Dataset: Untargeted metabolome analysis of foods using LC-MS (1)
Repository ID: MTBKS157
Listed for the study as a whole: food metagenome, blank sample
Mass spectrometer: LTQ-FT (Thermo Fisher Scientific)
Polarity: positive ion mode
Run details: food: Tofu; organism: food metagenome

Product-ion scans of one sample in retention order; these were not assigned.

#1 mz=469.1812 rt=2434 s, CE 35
ion at 451.087, 1000
ion at 433.189, 96
ion at 432.486, 11
ion at 407.184, 26
ion at 325.200, 25
ion at 307.188, 46

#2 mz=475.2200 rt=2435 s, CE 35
ion at 466.144, 48
ion at 459.430, 125
ion at 456.976, 1000
ion at 439.135, 341
ion at 430.334, 51
ion at 429.151, 77
ion at 421.182, 68
ion at 415.379, 65
ion at 401.280, 46
ion at 344.287, 53
ion at 313.212, 64
ion at 227.067, 490
ion at 209.123, 137
ion at 191.147, 82

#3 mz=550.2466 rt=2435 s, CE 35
ion at 539.404, 92
ion at 532.177, 1000
ion at 519.334, 147
ion at 518.713, 41
ion at 514.979, 123
ion at 507.362, 35
ion at 462.890, 73
ion at 418.185, 41
ion at 417.059, 53
ion at 325.102, 67
ion at 324.372, 34
ion at 322.123, 87
ion at 306.998, 206
ion at 209.082, 165

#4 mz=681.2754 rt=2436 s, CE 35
ion at 663.271, 1000
ion at 649.277, 38
ion at 645.260, 610
ion at 631.140, 127
ion at 345.206, 21
ion at 337.067, 204
ion at 319.235, 143
ion at 313.200, 11
ion at 301.154, 91
ion at 259.251, 17

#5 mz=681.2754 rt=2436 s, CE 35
ion at 664.295, 428
ion at 663.239, 1000
ion at 649.183, 73
ion at 646.257, 214
ion at 645.211, 551
ion at 644.439, 68
ion at 632.149, 73
ion at 631.136, 151
ion at 485.503, 285
ion at 344.952, 42
ion at 338.233, 79
ion at 337.150, 297
ion at 319.190, 232
ion at 301.135, 159

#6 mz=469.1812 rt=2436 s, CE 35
ion at 451.071, 1000
ion at 433.076, 98
ion at 407.191, 42
ion at 325.124, 31
ion at 307.219, 44

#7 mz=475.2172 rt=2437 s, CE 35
ion at 457.019, 1000
ion at 439.120, 369
ion at 421.271, 63
ion at 415.247, 26
ion at 413.321, 24
ion at 401.241, 70
ion at 382.797, 26
ion at 365.229, 28
ion at 358.259, 23
ion at 313.045, 64
ion at 227.036, 348
ion at 209.184, 149
ion at 170.909, 26
ion at 147.105, 24

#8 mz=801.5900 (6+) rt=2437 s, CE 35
ion at 1999.647, 122
ion at 1966.347, 139
ion at 1954.879, 70
ion at 1929.760, 202
ion at 1125.795, 37
ion at 939.371, 49
ion at 916.596, 145
ion at 902.225, 63
ion at 880.548, 43
ion at 879.549, 1000
ion at 876.227, 87
ion at 782.927, 31
ion at 764.081, 34
ion at 638.647, 60

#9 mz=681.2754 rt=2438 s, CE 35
ion at 663.261, 1000
ion at 649.315, 28
ion at 645.238, 542
ion at 631.165, 148
ion at 613.349, 11
ion at 345.001, 23
ion at 337.154, 180
ion at 319.211, 169
ion at 313.310, 16
ion at 301.122, 80
ion at 259.143, 21

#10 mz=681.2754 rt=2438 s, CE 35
ion at 664.399, 1000
ion at 663.346, 812
ion at 650.107, 54
ion at 646.332, 674
ion at 645.256, 424
ion at 632.095, 149
ion at 631.159, 134
ion at 486.017, 93
ion at 485.359, 209
ion at 338.231, 103
ion at 337.015, 266
ion at 320.158, 92
ion at 319.252, 195
ion at 301.158, 151

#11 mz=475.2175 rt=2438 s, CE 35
ion at 466.205, 44
ion at 457.128, 1000
ion at 456.473, 145
ion at 439.080, 417
ion at 421.201, 117
ion at 419.187, 29
ion at 403.010, 63
ion at 395.216, 33
ion at 353.301, 38
ion at 337.371, 30
ion at 313.096, 79
ion at 227.058, 566
ion at 208.933, 165
ion at 185.235, 45

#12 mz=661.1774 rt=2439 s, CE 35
ion at 647.931, 91
ion at 643.001, 282
ion at 617.062, 322
ion at 575.079, 373
ion at 529.094, 516
ion at 485.117, 1000
ion at 468.912, 98
ion at 455.065, 158
ion at 452.985, 315
ion at 443.223, 333
ion at 425.103, 169
ion at 395.201, 148
ion at 365.121, 115
ion at 323.041, 371

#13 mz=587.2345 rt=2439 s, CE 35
ion at 572.955, 57
ion at 572.027, 389
ion at 570.231, 25
ion at 569.316, 1000
ion at 568.576, 112
ion at 551.302, 33
ion at 550.291, 29
ion at 534.855, 67
ion at 458.275, 53
ion at 422.143, 488
ion at 404.141, 110
ion at 386.108, 85
ion at 376.215, 116
ion at 358.130, 40

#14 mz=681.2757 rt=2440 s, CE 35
ion at 664.321, 1000
ion at 663.317, 936
ion at 646.308, 612
ion at 645.326, 613
ion at 644.617, 113
ion at 632.210, 119
ion at 631.152, 109
ion at 485.525, 181
ion at 338.159, 95
ion at 337.105, 306
ion at 320.170, 61
ion at 319.182, 230
ion at 301.205, 108
ion at 259.146, 55

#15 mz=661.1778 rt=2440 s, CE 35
ion at 651.677, 94
ion at 643.541, 256
ion at 642.928, 302
ion at 617.079, 306
ion at 575.083, 309
ion at 529.085, 444
ion at 485.257, 1000
ion at 455.214, 149
ion at 452.931, 187
ion at 443.195, 273
ion at 424.931, 158
ion at 382.748, 81
ion at 365.096, 81
ion at 323.168, 309

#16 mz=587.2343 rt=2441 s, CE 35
ion at 574.958, 27
ion at 572.068, 420
ion at 570.530, 26
ion at 569.403, 1000
ion at 568.614, 118
ion at 551.330, 37
ion at 550.462, 19
ion at 535.030, 45
ion at 458.170, 34
ion at 422.229, 562
ion at 404.091, 125
ion at 386.006, 64
ion at 376.228, 151
ion at 358.132, 47

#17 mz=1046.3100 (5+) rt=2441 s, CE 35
ion at 1995.029, 1000
ion at 1994.007, 81
ion at 1987.160, 27
ion at 1939.950, 60
ion at 1279.296, 89
ion at 1275.464, 50
ion at 1270.615, 29
ion at 1257.197, 59
ion at 1253.719, 27
ion at 1243.279, 27
ion at 1222.825, 47
ion at 1218.896, 24
ion at 1186.146, 26
ion at 1020.241, 36

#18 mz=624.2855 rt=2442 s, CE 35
ion at 614.491, 40
ion at 612.468, 117
ion at 603.742, 51
ion at 588.391, 38
ion at 475.077, 399
ion at 457.016, 313
ion at 439.141, 119
ion at 421.198, 63
ion at 380.886, 83
ion at 345.036, 144
ion at 341.060, 151
ion at 327.023, 58
ion at 227.112, 142
ion at 209.111, 1000

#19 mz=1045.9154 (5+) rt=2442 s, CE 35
ion at 1982.373, 346
ion at 1942.011, 1000
ion at 1934.190, 364
ion at 1279.624, 652
ion at 1275.314, 663
ion at 1257.879, 420
ion at 1253.051, 345
ion at 1250.921, 642
ion at 1247.658, 671
ion at 1246.881, 569
ion at 1240.686, 396
ion at 1219.087, 428
ion at 1189.879, 397
ion at 1121.293, 389

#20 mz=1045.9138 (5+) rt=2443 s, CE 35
ion at 1991.603, 399
ion at 1970.536, 983
ion at 1968.178, 1000
ion at 1943.447, 174
ion at 1279.626, 549
ion at 1275.206, 365
ion at 1271.123, 231
ion at 1258.080, 267
ion at 1252.964, 165
ion at 1248.279, 172
ion at 1247.254, 356
ion at 1242.213, 160
ion at 1236.136, 224
ion at 1001.312, 191

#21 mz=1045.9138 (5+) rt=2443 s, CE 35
ion at 1998.923, 1000
ion at 1970.712, 324
ion at 1843.960, 234
ion at 1773.655, 308
ion at 1279.726, 812
ion at 1279.067, 297
ion at 1275.791, 358
ion at 1274.853, 575
ion at 1270.925, 247
ion at 1267.864, 238
ion at 1253.362, 382
ion at 1246.942, 404
ion at 1221.817, 232
ion at 1218.305, 263

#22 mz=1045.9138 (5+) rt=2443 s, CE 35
ion at 1997.059, 275
ion at 1994.531, 163
ion at 1989.956, 168
ion at 1982.420, 1000
ion at 1974.827, 110
ion at 1966.147, 117
ion at 1279.321, 417
ion at 1275.048, 171
ion at 1257.832, 120
ion at 1252.960, 121
ion at 1250.923, 109
ion at 1247.019, 153
ion at 1219.143, 133
ion at 1218.107, 121

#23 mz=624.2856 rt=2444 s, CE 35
ion at 611.724, 73
ion at 606.529, 82
ion at 594.492, 167
ion at 586.538, 100
ion at 561.071, 78
ion at 475.040, 846
ion at 457.009, 511
ion at 439.131, 248
ion at 421.129, 81
ion at 345.073, 265
ion at 341.162, 218
ion at 327.234, 95
ion at 227.133, 141
ion at 209.183, 1000

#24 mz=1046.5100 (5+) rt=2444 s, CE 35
ion at 1991.355, 754
ion at 1980.556, 251
ion at 1950.906, 422
ion at 1924.172, 242
ion at 1918.439, 212
ion at 1910.280, 1000
ion at 1862.618, 245
ion at 1279.421, 787
ion at 1275.023, 588
ion at 1257.751, 238
ion at 1253.132, 217
ion at 1247.251, 226
ion at 1242.627, 241
ion at 1031.985, 225

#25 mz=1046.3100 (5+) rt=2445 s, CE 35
ion at 1999.748, 1000
ion at 1961.528, 338
ion at 1948.990, 247
ion at 1932.827, 447
ion at 1904.713, 282
ion at 1279.912, 306
ion at 1279.042, 352
ion at 1275.347, 289
ion at 1274.591, 293
ion at 1270.976, 236
ion at 1251.829, 217
ion at 1246.571, 316
ion at 1222.425, 228
ion at 1026.839, 222

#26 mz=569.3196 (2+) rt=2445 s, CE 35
ion at 962.637, 111
ion at 961.516, 243
ion at 879.626, 320
ion at 878.516, 1000
ion at 766.396, 158
ion at 765.392, 793
ion at 619.397, 333
ion at 618.550, 241
ion at 560.488, 358
ion at 551.973, 275
ion at 519.424, 218
ion at 444.376, 106
ion at 373.172, 240
ion at 260.118, 278

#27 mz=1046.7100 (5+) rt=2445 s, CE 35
ion at 1994.683, 285
ion at 1991.319, 315
ion at 1986.989, 237
ion at 1979.704, 149
ion at 1956.953, 1000
ion at 1952.590, 332
ion at 1922.244, 195
ion at 1279.508, 515
ion at 1275.091, 352
ion at 1250.439, 137
ion at 1247.154, 405
ion at 1207.574, 156
ion at 1190.541, 189
ion at 1002.323, 202

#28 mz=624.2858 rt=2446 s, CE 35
ion at 606.370, 92
ion at 586.403, 82
ion at 514.031, 76
ion at 475.197, 507
ion at 472.992, 101
ion at 457.115, 595
ion at 439.138, 158
ion at 421.277, 132
ion at 403.023, 72
ion at 362.951, 98
ion at 345.150, 175
ion at 327.236, 70
ion at 227.182, 230
ion at 209.187, 1000

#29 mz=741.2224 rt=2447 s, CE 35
ion at 732.048, 304
ion at 710.732, 95
ion at 710.091, 115
ion at 702.942, 112
ion at 697.196, 85
ion at 694.743, 111
ion at 686.984, 135
ion at 637.347, 97
ion at 595.470, 453
ion at 594.826, 517
ion at 577.066, 231
ion at 433.231, 265
ion at 382.912, 86
ion at 287.205, 1000

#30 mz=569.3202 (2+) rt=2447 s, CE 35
ion at 962.574, 121
ion at 961.518, 412
ion at 879.510, 320
ion at 878.564, 1000
ion at 765.416, 928
ion at 619.410, 306
ion at 618.579, 333
ion at 560.386, 269
ion at 551.854, 156
ion at 532.017, 128
ion at 519.395, 272
ion at 444.362, 128
ion at 373.076, 303
ion at 260.062, 289

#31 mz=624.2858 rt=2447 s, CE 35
ion at 613.171, 1000
ion at 586.657, 534
ion at 585.059, 338
ion at 577.365, 864
ion at 573.547, 197
ion at 486.453, 448
ion at 457.875, 763
ion at 440.064, 720
ion at 439.044, 318
ion at 383.974, 234
ion at 370.268, 549
ion at 342.213, 207
ion at 210.064, 496
ion at 209.115, 597

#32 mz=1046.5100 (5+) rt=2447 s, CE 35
ion at 1995.360, 1000
ion at 1985.760, 317
ion at 1279.735, 460
ion at 1275.598, 308
ion at 1274.880, 550
ion at 1270.495, 265
ion at 1264.197, 244
ion at 1257.702, 579
ion at 1253.475, 213
ion at 1247.651, 341
ion at 1246.888, 336
ion at 1239.955, 235
ion at 1020.075, 203
ion at 990.961, 203

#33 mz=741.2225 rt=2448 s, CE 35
ion at 728.197, 128
ion at 712.254, 72
ion at 710.484, 53
ion at 699.177, 104
ion at 671.086, 158
ion at 595.006, 605
ion at 559.157, 86
ion at 541.169, 59
ion at 474.280, 102
ion at 473.029, 77
ion at 449.043, 347
ion at 433.272, 213
ion at 428.165, 55
ion at 287.154, 1000

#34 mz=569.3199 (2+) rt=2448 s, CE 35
ion at 962.504, 144
ion at 961.474, 346
ion at 879.438, 255
ion at 878.525, 1000
ion at 766.496, 160
ion at 765.424, 815
ion at 619.278, 227
ion at 618.436, 242
ion at 560.567, 365
ion at 551.913, 296
ion at 531.959, 155
ion at 519.349, 226
ion at 373.241, 231
ion at 260.082, 355

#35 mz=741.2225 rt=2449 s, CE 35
ion at 732.937, 385
ion at 731.783, 915
ion at 724.389, 634
ion at 683.936, 457
ion at 674.257, 598
ion at 628.486, 394
ion at 620.058, 533
ion at 617.693, 318
ion at 596.180, 1000
ion at 457.034, 410
ion at 434.189, 263
ion at 433.424, 524
ion at 288.110, 789
ion at 287.126, 849

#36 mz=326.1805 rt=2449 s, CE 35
ion at 309.021, 1000
ion at 308.354, 236
ion at 291.167, 14
ion at 272.938, 28
ion at 270.261, 50
ion at 269.246, 156
ion at 268.300, 33
ion at 215.116, 12
ion at 162.989, 36
ion at 146.842, 10

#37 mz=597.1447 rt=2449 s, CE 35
ion at 587.464, 1000
ion at 585.183, 160
ion at 575.488, 312
ion at 574.186, 417
ion at 553.499, 169
ion at 547.038, 402
ion at 541.875, 162
ion at 505.617, 453
ion at 486.198, 163
ion at 465.785, 204
ion at 434.004, 342
ion at 289.049, 255
ion at 288.033, 244
ion at 206.171, 195

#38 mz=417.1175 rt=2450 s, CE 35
ion at 255.071, 1000

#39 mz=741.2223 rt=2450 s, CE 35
ion at 724.431, 247
ion at 692.907, 151
ion at 653.309, 189
ion at 646.630, 193
ion at 620.277, 183
ion at 595.987, 725
ion at 579.923, 329
ion at 578.069, 123
ion at 450.197, 142
ion at 434.278, 222
ion at 403.758, 114
ion at 380.432, 113
ion at 288.067, 252
ion at 287.330, 1000

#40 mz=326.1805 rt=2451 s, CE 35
ion at 308.936, 1000
ion at 308.158, 96
ion at 302.724, 10
ion at 270.230, 26
ion at 269.197, 91
ion at 233.085, 12
ion at 162.871, 25

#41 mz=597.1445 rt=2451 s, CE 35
ion at 587.620, 766
ion at 586.703, 579
ion at 581.297, 830
ion at 579.303, 514
ion at 578.328, 1000
ion at 574.436, 565
ion at 573.468, 358
ion at 508.756, 620
ion at 483.448, 472
ion at 467.304, 890
ion at 450.454, 348
ion at 433.955, 678
ion at 402.491, 650
ion at 207.176, 543

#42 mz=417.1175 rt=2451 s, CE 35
ion at 256.114, 1000
ion at 255.104, 521

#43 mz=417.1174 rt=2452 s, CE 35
ion at 255.074, 1000

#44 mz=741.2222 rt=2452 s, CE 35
ion at 719.885, 656
ion at 707.221, 468
ion at 699.394, 420
ion at 697.649, 387
ion at 678.109, 497
ion at 660.955, 610
ion at 632.437, 526
ion at 596.061, 1000
ion at 578.546, 401
ion at 450.044, 553
ion at 433.181, 613
ion at 417.340, 445
ion at 288.232, 581
ion at 287.341, 855

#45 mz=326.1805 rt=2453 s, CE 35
ion at 308.931, 1000
ion at 308.161, 101
ion at 291.120, 11
ion at 272.912, 21
ion at 270.240, 63
ion at 269.201, 227
ion at 268.198, 68
ion at 233.071, 18
ion at 215.237, 19
ion at 162.867, 45
ion at 146.886, 20
ion at 144.888, 10

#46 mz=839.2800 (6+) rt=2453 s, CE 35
ion at 1994.684, 71
ion at 1987.909, 139
ion at 1982.030, 129
ion at 1123.373, 60
ion at 1046.447, 122
ion at 988.388, 123
ion at 964.602, 67
ion at 956.262, 78
ion at 927.943, 285
ion at 921.594, 76
ion at 910.174, 273
ion at 898.902, 1000
ion at 873.456, 301
ion at 803.963, 92

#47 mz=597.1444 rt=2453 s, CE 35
ion at 585.646, 533
ion at 579.578, 1000
ion at 578.533, 435
ion at 563.010, 675
ion at 550.187, 390
ion at 547.275, 457
ion at 470.550, 595
ion at 465.878, 649
ion at 457.493, 517
ion at 448.823, 438
ion at 434.290, 552
ion at 289.239, 434
ion at 288.266, 655
ion at 207.088, 935

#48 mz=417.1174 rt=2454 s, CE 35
ion at 255.069, 1000

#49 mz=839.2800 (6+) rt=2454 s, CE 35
ion at 1123.319, 62
ion at 1046.479, 77
ion at 988.623, 103
ion at 964.605, 50
ion at 956.146, 77
ion at 927.909, 225
ion at 921.491, 87
ion at 910.181, 186
ion at 898.984, 1000
ion at 895.349, 59
ion at 873.451, 281
ion at 804.054, 66
ion at 698.954, 48
ion at 630.375, 51

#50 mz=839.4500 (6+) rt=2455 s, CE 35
ion at 1984.789, 118
ion at 1123.527, 38
ion at 1122.901, 35
ion at 1046.694, 37
ion at 988.356, 64
ion at 956.204, 89
ion at 927.938, 283
ion at 921.564, 87
ion at 910.198, 209
ion at 898.950, 1000
ion at 895.532, 70
ion at 873.518, 270
ion at 804.089, 41
ion at 541.485, 39

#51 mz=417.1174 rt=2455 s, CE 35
ion at 256.096, 501
ion at 255.070, 1000

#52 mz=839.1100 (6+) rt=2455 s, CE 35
ion at 1980.391, 69
ion at 1976.834, 115
ion at 1942.197, 53
ion at 1046.550, 73
ion at 988.429, 96
ion at 956.164, 69
ion at 927.914, 228
ion at 921.454, 76
ion at 910.137, 267
ion at 898.906, 1000
ion at 895.354, 73
ion at 873.383, 239
ion at 803.784, 78
ion at 630.524, 60

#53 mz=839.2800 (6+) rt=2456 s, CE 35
ion at 1123.292, 60
ion at 1046.647, 43
ion at 1020.531, 36
ion at 988.437, 95
ion at 964.579, 66
ion at 956.077, 70
ion at 927.989, 174
ion at 921.442, 69
ion at 910.279, 143
ion at 900.151, 37
ion at 898.922, 1000
ion at 895.427, 51
ion at 873.448, 221
ion at 699.134, 44

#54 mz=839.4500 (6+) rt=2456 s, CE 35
ion at 1993.851, 63
ion at 1985.433, 221
ion at 1123.699, 51
ion at 1020.866, 50
ion at 988.543, 77
ion at 964.801, 54
ion at 955.978, 61
ion at 927.981, 207
ion at 921.639, 91
ion at 910.260, 205
ion at 899.024, 1000
ion at 895.531, 46
ion at 873.469, 278
ion at 541.430, 42

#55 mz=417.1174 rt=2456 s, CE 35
ion at 256.085, 305
ion at 255.050, 1000

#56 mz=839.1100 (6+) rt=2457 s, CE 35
ion at 1961.439, 65
ion at 1123.160, 65
ion at 1046.517, 81
ion at 988.418, 100
ion at 964.599, 57
ion at 956.219, 90
ion at 927.825, 206
ion at 921.405, 100
ion at 910.185, 295
ion at 898.871, 1000
ion at 895.448, 43
ion at 873.332, 289
ion at 804.042, 53
ion at 630.438, 44

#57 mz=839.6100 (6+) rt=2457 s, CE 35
ion at 1123.465, 43
ion at 1020.547, 43
ion at 988.840, 50
ion at 988.151, 51
ion at 956.176, 94
ion at 928.616, 42
ion at 927.828, 164
ion at 921.504, 80
ion at 910.607, 174
ion at 909.924, 66
ion at 899.026, 1000
ion at 895.409, 47
ion at 873.407, 261
ion at 541.321, 48

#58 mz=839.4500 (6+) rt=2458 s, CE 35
ion at 1983.767, 96
ion at 1123.424, 54
ion at 1020.783, 39
ion at 988.502, 91
ion at 964.606, 68
ion at 956.086, 68
ion at 928.120, 144
ion at 921.517, 80
ion at 910.268, 157
ion at 898.998, 1000
ion at 895.240, 48
ion at 873.517, 287
ion at 803.989, 53
ion at 541.311, 46

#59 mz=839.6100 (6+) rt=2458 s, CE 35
ion at 1994.000, 103
ion at 1993.043, 131
ion at 1981.931, 57
ion at 1123.449, 127
ion at 988.593, 81
ion at 956.811, 47
ion at 956.037, 66
ion at 928.013, 320
ion at 921.604, 117
ion at 910.272, 271
ion at 899.085, 1000
ion at 895.441, 71
ion at 873.643, 288
ion at 803.800, 48

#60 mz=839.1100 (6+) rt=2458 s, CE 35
ion at 1990.894, 78
ion at 1986.197, 94
ion at 1959.425, 96
ion at 1123.218, 96
ion at 1046.474, 69
ion at 988.268, 96
ion at 964.351, 68
ion at 956.185, 105
ion at 927.809, 261
ion at 921.455, 137
ion at 910.146, 221
ion at 898.854, 1000
ion at 873.402, 326
ion at 804.043, 60

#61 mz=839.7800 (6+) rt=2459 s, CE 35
ion at 1967.637, 43
ion at 1947.973, 37
ion at 1123.322, 55
ion at 989.022, 45
ion at 956.232, 78
ion at 928.016, 171
ion at 921.523, 70
ion at 910.206, 186
ion at 899.072, 1000
ion at 895.502, 38
ion at 874.166, 45
ion at 873.403, 221
ion at 804.148, 44
ion at 541.323, 48

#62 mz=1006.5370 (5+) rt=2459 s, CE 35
ion at 1986.426, 18
ion at 1236.543, 19
ion at 1213.083, 29
ion at 1205.656, 27
ion at 1205.029, 26
ion at 1164.426, 25
ion at 1163.824, 25
ion at 1151.511, 90
ion at 1124.616, 19
ion at 1123.355, 1000
ion at 1118.954, 86
ion at 964.507, 58
ion at 898.831, 18
ion at 541.260, 27

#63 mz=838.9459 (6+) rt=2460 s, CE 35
ion at 1990.986, 114
ion at 1123.733, 62
ion at 1123.082, 49
ion at 1020.593, 50
ion at 988.385, 80
ion at 964.392, 37
ion at 956.172, 75
ion at 927.946, 247
ion at 921.418, 66
ion at 910.229, 222
ion at 899.056, 1000
ion at 895.407, 65
ion at 873.563, 261
ion at 541.334, 49

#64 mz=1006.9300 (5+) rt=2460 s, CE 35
ion at 1991.816, 47
ion at 1975.340, 79
ion at 1972.581, 29
ion at 1959.538, 48
ion at 1957.421, 26
ion at 1935.609, 119
ion at 1236.608, 38
ion at 1205.275, 44
ion at 1164.241, 56
ion at 1151.828, 46
ion at 1151.215, 26
ion at 1123.294, 1000
ion at 1118.773, 43
ion at 964.380, 28

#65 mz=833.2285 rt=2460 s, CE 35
ion at 818.895, 207
ion at 815.657, 374
ion at 814.026, 369
ion at 812.896, 493
ion at 796.935, 229
ion at 795.529, 242
ion at 770.020, 312
ion at 735.242, 381
ion at 683.594, 238
ion at 670.148, 435
ion at 653.568, 272
ion at 625.699, 1000
ion at 546.048, 361
ion at 511.205, 195

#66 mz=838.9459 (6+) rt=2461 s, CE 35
ion at 1123.401, 67
ion at 1020.825, 53
ion at 988.306, 49
ion at 956.474, 80
ion at 928.311, 130
ion at 927.677, 70
ion at 921.620, 75
ion at 910.943, 39
ion at 910.211, 166
ion at 899.069, 1000
ion at 895.349, 34
ion at 873.530, 278
ion at 803.999, 63
ion at 541.414, 50

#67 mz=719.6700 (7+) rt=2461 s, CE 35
ion at 1979.766, 182
ion at 1970.070, 233
ion at 898.801, 160
ion at 873.566, 406
ion at 816.554, 335
ion at 813.166, 381
ion at 804.162, 181
ion at 800.995, 186
ion at 787.486, 199
ion at 765.226, 294
ion at 749.292, 1000
ion at 746.374, 193
ion at 699.010, 222
ion at 697.164, 178

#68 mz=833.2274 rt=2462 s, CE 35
ion at 809.997, 159
ion at 805.076, 193
ion at 800.134, 1000
ion at 799.075, 519
ion at 796.851, 276
ion at 788.400, 126
ion at 766.153, 365
ion at 720.250, 187
ion at 671.141, 139
ion at 528.664, 153
ion at 511.231, 142
ion at 509.222, 274
ion at 507.991, 188
ion at 478.966, 152

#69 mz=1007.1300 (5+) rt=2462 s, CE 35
ion at 1990.514, 15
ion at 1236.753, 12
ion at 1213.197, 24
ion at 1205.497, 49
ion at 1164.273, 69
ion at 1151.599, 100
ion at 1124.690, 20
ion at 1123.377, 1000
ion at 1119.045, 72
ion at 964.509, 56
ion at 943.638, 13
ion at 910.409, 13
ion at 898.949, 24
ion at 541.420, 20

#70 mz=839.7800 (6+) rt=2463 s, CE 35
ion at 1972.646, 75
ion at 1903.185, 54
ion at 1123.595, 82
ion at 988.556, 108
ion at 956.281, 128
ion at 928.156, 186
ion at 921.697, 105
ion at 910.291, 247
ion at 899.013, 1000
ion at 895.333, 52
ion at 873.521, 323
ion at 803.956, 74
ion at 698.978, 52
ion at 541.295, 56

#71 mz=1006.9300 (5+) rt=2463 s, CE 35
ion at 1998.000, 27
ion at 1997.257, 25
ion at 1934.664, 18
ion at 1236.843, 42
ion at 1213.482, 22
ion at 1205.332, 56
ion at 1163.904, 60
ion at 1151.501, 89
ion at 1124.559, 27
ion at 1123.249, 1000
ion at 1118.872, 82
ion at 964.380, 64
ion at 898.854, 16
ion at 541.242, 22

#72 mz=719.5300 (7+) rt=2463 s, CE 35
ion at 1893.566, 185
ion at 910.230, 150
ion at 898.816, 212
ion at 873.522, 349
ion at 836.581, 162
ion at 816.724, 176
ion at 813.138, 275
ion at 803.928, 161
ion at 800.988, 230
ion at 790.989, 127
ion at 787.341, 134
ion at 765.039, 145
ion at 749.198, 1000
ion at 742.561, 134

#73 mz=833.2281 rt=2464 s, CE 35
ion at 819.593, 961
ion at 817.615, 735
ion at 814.067, 473
ion at 796.918, 586
ion at 795.460, 528
ion at 788.547, 466
ion at 786.931, 780
ion at 783.699, 557
ion at 770.414, 632
ion at 670.126, 856
ion at 625.293, 947
ion at 624.419, 1000
ion at 511.279, 646
ion at 353.411, 528

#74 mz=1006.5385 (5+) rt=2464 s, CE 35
ion at 1991.354, 304
ion at 1988.132, 24
ion at 1980.661, 37
ion at 1963.448, 21
ion at 1937.892, 23
ion at 1236.819, 31
ion at 1205.339, 51
ion at 1163.992, 77
ion at 1151.541, 83
ion at 1123.323, 1000
ion at 1118.978, 77
ion at 964.377, 63
ion at 898.857, 21
ion at 541.481, 22

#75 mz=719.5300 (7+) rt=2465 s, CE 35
ion at 898.812, 231
ion at 895.277, 173
ion at 873.276, 323
ion at 836.450, 129
ion at 816.654, 339
ion at 813.156, 263
ion at 804.109, 180
ion at 801.066, 183
ion at 791.059, 126
ion at 787.476, 181
ion at 765.163, 224
ion at 749.276, 1000
ion at 742.535, 130
ion at 699.342, 123

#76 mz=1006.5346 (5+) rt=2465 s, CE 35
ion at 1933.099, 38
ion at 1317.422, 20
ion at 1236.648, 26
ion at 1213.052, 40
ion at 1205.402, 54
ion at 1164.003, 44
ion at 1151.546, 100
ion at 1123.492, 1000
ion at 1122.878, 183
ion at 1119.479, 40
ion at 1118.815, 45
ion at 964.570, 92
ion at 898.846, 22
ion at 541.303, 35

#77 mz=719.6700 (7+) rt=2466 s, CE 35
ion at 898.960, 232
ion at 895.296, 153
ion at 873.427, 352
ion at 836.364, 175
ion at 816.521, 364
ion at 813.117, 339
ion at 800.897, 167
ion at 787.254, 180
ion at 765.284, 170
ion at 749.348, 1000
ion at 746.237, 146
ion at 742.509, 162
ion at 699.143, 167
ion at 541.326, 141

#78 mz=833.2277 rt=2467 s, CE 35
ion at 821.554, 1000
ion at 790.508, 335
ion at 785.405, 177
ion at 783.967, 553
ion at 780.443, 302
ion at 776.342, 305
ion at 762.596, 179
ion at 761.000, 179
ion at 749.626, 285
ion at 729.995, 217
ion at 729.041, 299
ion at 648.796, 460
ion at 620.759, 203
ion at 282.082, 266

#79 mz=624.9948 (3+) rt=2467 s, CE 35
ion at 831.757, 270
ion at 805.427, 107
ion at 758.714, 800
ion at 758.063, 951
ion at 714.698, 667
ion at 706.413, 119
ion at 641.155, 768
ion at 613.704, 372
ion at 613.097, 139
ion at 587.367, 221
ion at 584.642, 1000
ion at 535.535, 393
ion at 534.935, 956
ion at 341.233, 184

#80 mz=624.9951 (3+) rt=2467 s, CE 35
ion at 831.739, 252
ion at 805.403, 130
ion at 788.110, 112
ion at 758.232, 1000
ion at 714.676, 472
ion at 689.291, 77
ion at 641.125, 567
ion at 613.532, 176
ion at 587.270, 174
ion at 584.586, 523
ion at 535.515, 190
ion at 534.903, 634
ion at 359.275, 68
ion at 341.214, 102

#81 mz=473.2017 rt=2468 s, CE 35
ion at 459.791, 56
ion at 455.431, 73
ion at 454.528, 1000
ion at 443.424, 78
ion at 436.903, 159
ion at 426.301, 50
ion at 424.356, 81
ion at 411.218, 80
ion at 407.315, 51
ion at 249.202, 205
ion at 225.102, 427
ion at 207.035, 797
ion at 149.067, 77
ion at 147.017, 57

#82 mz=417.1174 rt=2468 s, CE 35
ion at 257.147, 1000
ion at 256.099, 882
ion at 255.073, 700

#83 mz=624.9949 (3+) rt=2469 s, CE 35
ion at 831.754, 218
ion at 805.356, 68
ion at 759.068, 155
ion at 758.218, 1000
ion at 714.698, 521
ion at 641.158, 430
ion at 614.069, 153
ion at 613.319, 185
ion at 587.180, 155
ion at 584.601, 781
ion at 554.889, 68
ion at 535.061, 824
ion at 359.294, 67
ion at 341.195, 112

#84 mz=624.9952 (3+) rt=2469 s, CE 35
ion at 831.792, 281
ion at 805.455, 74
ion at 788.477, 66
ion at 758.181, 1000
ion at 714.620, 426
ion at 689.296, 61
ion at 641.142, 461
ion at 613.458, 271
ion at 587.283, 164
ion at 584.580, 575
ion at 576.270, 65
ion at 535.552, 164
ion at 534.934, 587
ion at 341.203, 136

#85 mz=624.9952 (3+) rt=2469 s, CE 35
ion at 832.335, 176
ion at 831.571, 153
ion at 759.177, 157
ion at 758.268, 1000
ion at 715.180, 286
ion at 714.506, 266
ion at 641.176, 494
ion at 614.012, 86
ion at 613.382, 201
ion at 587.367, 193
ion at 584.632, 539
ion at 536.014, 85
ion at 535.091, 759
ion at 341.181, 99

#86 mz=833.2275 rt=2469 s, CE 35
ion at 820.284, 178
ion at 819.006, 219
ion at 818.205, 463
ion at 808.019, 207
ion at 796.810, 399
ion at 795.182, 163
ion at 784.811, 189
ion at 783.848, 1000
ion at 777.857, 199
ion at 724.596, 163
ion at 714.567, 140
ion at 707.649, 190
ion at 640.331, 192
ion at 595.262, 117

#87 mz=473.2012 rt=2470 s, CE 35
ion at 455.951, 125
ion at 454.951, 936
ion at 454.097, 281
ion at 437.124, 317
ion at 429.333, 62
ion at 407.462, 66
ion at 392.685, 59
ion at 384.848, 54
ion at 372.811, 107
ion at 359.680, 50
ion at 248.763, 147
ion at 224.977, 357
ion at 207.049, 1000
ion at 189.179, 104

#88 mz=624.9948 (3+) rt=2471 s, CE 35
ion at 831.833, 228
ion at 759.080, 156
ion at 758.254, 1000
ion at 715.183, 203
ion at 714.499, 382
ion at 706.335, 77
ion at 689.332, 68
ion at 641.142, 542
ion at 613.634, 361
ion at 587.348, 160
ion at 584.642, 563
ion at 536.023, 67
ion at 535.096, 800
ion at 341.183, 128

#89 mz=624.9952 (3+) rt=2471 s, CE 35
ion at 831.715, 247
ion at 788.464, 75
ion at 758.709, 439
ion at 758.021, 851
ion at 714.689, 600
ion at 706.316, 97
ion at 689.353, 74
ion at 641.179, 645
ion at 613.410, 289
ion at 587.315, 282
ion at 585.035, 161
ion at 584.422, 571
ion at 535.040, 1000
ion at 341.218, 121

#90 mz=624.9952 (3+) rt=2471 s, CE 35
ion at 832.144, 186
ion at 831.502, 129
ion at 759.198, 208
ion at 758.219, 1000
ion at 714.753, 558
ion at 641.633, 315
ion at 640.974, 317
ion at 613.505, 304
ion at 587.239, 200
ion at 584.621, 691
ion at 554.998, 99
ion at 535.574, 337
ion at 534.948, 703
ion at 341.248, 116

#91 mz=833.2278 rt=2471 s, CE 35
ion at 822.375, 1000
ion at 815.454, 845
ion at 809.593, 485
ion at 803.788, 346
ion at 786.447, 360
ion at 783.728, 481
ion at 780.601, 621
ion at 772.497, 429
ion at 768.344, 506
ion at 742.201, 749
ion at 694.327, 377
ion at 681.321, 374
ion at 549.475, 306
ion at 546.627, 394
